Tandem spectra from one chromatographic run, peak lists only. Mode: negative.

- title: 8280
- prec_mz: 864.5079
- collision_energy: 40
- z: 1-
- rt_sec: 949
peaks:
64.0714|3
100.9346|4
115.9211|100
116.9210|3
130.9446|42
131.8726|3
185.7755|3
219.8703|3
231.7937|3
302.2759|8
302.3161|6
508.1090|4

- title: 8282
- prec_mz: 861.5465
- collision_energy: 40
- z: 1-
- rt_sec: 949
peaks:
65.0000|6
80.9664|6
115.9212|100
130.9444|47
299.1069|6
505.3027|6

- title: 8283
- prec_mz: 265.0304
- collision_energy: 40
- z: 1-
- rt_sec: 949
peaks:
53.0815|13
96.9608|13
97.8878|16
131.0145|24
133.0097|100
202.9842|12
221.0237|24
265.0310|40

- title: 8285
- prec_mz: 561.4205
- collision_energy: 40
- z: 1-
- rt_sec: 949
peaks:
93.1039|14
119.3843|13
186.8752|12
561.4213|100

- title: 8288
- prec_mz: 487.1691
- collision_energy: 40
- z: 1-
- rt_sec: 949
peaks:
149.1250|10
242.9459|11
302.2641|9
302.3004|27
329.0891|10
455.1388|18
487.1697|100

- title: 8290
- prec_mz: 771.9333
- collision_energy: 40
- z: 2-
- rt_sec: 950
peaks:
116.9288|46
129.9218|27
202.0723|27
255.2341|67
256.2366|49
290.0900|36
302.2879|100
308.0985|35
308.2951|47
438.1452|70
719.5431|36
771.9326|41
835.2778|66
1159.2755|28

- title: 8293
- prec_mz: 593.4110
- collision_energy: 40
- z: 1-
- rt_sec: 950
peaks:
101.1372|34
161.0554|41
295.0327|39
302.2749|100
302.3145|71

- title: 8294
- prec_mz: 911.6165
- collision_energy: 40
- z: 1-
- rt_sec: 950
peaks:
80.9706|20
217.2112|25
265.3087|24
302.2931|100
607.3741|33
851.5956|29

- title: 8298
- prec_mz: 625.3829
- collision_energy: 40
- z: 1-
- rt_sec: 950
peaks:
210.9566|7
363.1497|34
365.1299|8
381.1602|100
609.3505|2
625.3824|21

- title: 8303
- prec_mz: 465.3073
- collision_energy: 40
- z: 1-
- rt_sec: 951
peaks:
59.0139|56
68.0065|19
80.0132|18
96.9601|56
115.0329|18
224.9732|20
302.2898|100
459.8989|24

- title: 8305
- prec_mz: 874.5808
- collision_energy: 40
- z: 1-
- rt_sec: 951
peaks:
141.0174|100
157.8274|16
157.8564|15
302.2869|64
302.3254|18
627.8901|18
800.5780|18

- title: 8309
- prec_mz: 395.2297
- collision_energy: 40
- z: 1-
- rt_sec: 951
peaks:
59.0141|100
290.9362|4
303.1798|6
335.2110|7
363.1508|5
395.2303|9

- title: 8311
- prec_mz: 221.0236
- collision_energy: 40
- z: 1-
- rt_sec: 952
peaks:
68.8581|2
87.7883|3
89.0023|11
126.6722|2
170.4279|2
177.6378|3
221.0237|100

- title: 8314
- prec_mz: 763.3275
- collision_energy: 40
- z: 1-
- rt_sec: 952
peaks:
274.8821|100
302.2729|23
302.3134|25
330.3996|15
352.1699|13
501.0918|40
519.1016|17
555.2346|13
662.0884|16
663.9040|14

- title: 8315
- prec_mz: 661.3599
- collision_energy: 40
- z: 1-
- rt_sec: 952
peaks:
200.9533|49
209.2342|69
245.8359|57
302.2904|100
578.5753|55

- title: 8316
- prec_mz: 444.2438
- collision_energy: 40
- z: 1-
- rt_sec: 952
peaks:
124.9364|21
302.2742|47
302.3146|45
302.9425|26
322.2019|23
444.2456|100

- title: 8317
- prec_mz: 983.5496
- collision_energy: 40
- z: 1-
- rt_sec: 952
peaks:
80.9675|10
108.0867|10
115.9211|100
130.9448|29
187.8339|10
302.2819|33
302.3169|14
379.3847|12
469.8208|13
716.7856|12

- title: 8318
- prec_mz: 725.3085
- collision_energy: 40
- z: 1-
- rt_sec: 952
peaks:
116.9292|51
121.1337|51
153.9179|43
361.4470|48
688.3654|54
725.3024|100

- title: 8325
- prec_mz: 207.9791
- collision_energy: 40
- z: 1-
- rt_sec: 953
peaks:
59.0141|100
59.9500|10
101.1363|11
178.9112|29
198.0099|11

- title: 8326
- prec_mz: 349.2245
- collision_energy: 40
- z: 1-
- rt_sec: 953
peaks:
61.3711|14
64.1687|12
101.7924|13
123.7603|12
302.2805|36
349.2239|100

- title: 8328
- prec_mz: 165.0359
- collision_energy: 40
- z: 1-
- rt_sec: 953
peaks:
74.9910|13
118.9248|25
145.0300|67
146.0294|17
149.0101|100

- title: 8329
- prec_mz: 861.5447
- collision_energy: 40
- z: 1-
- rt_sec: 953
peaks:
115.9211|100
130.9444|44
169.8402|12
297.8328|9
538.8670|14
769.7939|11
857.7534|12

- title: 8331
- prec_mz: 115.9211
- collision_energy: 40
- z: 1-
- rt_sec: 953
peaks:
99.9261|41
100.9262|1
115.9210|100

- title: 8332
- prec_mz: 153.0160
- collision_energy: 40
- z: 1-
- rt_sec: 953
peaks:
73.0892|2
78.9591|6
113.0687|3
133.0098|100
134.0086|3
153.0163|20

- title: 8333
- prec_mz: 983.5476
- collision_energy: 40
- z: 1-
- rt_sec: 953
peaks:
115.9210|100
130.9444|29
302.2733|15
302.3126|20
313.2988|10
357.9261|11
972.6941|11

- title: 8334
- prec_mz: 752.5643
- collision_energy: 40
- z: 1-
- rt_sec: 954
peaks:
63.9289|19
78.9595|28
82.9068|24
101.1350|20
168.9793|22
184.0980|19
255.2345|100
302.2740|30
302.3066|28
350.1588|24
499.7472|22
718.5466|39

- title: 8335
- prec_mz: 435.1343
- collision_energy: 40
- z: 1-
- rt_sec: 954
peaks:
175.1438|26
190.0664|24
237.8676|35
302.2723|60
302.3088|48
435.1331|100

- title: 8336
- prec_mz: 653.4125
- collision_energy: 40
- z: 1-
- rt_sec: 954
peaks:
75.9915|23
213.2163|24
213.7793|21
287.2113|22
302.2950|68
409.1907|100
538.3404|24
653.4128|26

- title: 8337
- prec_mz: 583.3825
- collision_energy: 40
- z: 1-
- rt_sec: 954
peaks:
51.5845|22
52.7566|27
59.3778|23
105.2255|24
142.2674|23
200.3407|28
302.3041|100
307.7730|29
310.2425|22
466.6323|26

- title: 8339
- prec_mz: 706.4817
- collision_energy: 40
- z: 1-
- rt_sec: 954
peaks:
78.9594|75
80.9650|18
210.9850|20
255.2345|100
434.5025|19

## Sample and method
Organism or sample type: Mus musculus
MS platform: Thermo Q Exactive HF hybrid Orbitrap
Genotype: Shank3b knockout
Material: anterior cingulate cortex
Sample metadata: sample source: Anterior Cingulate Cortex; chromatography: Reversed phase; Thermo Hypersil GOLD aQ (100 x 2.1mm,1.9um)
Project: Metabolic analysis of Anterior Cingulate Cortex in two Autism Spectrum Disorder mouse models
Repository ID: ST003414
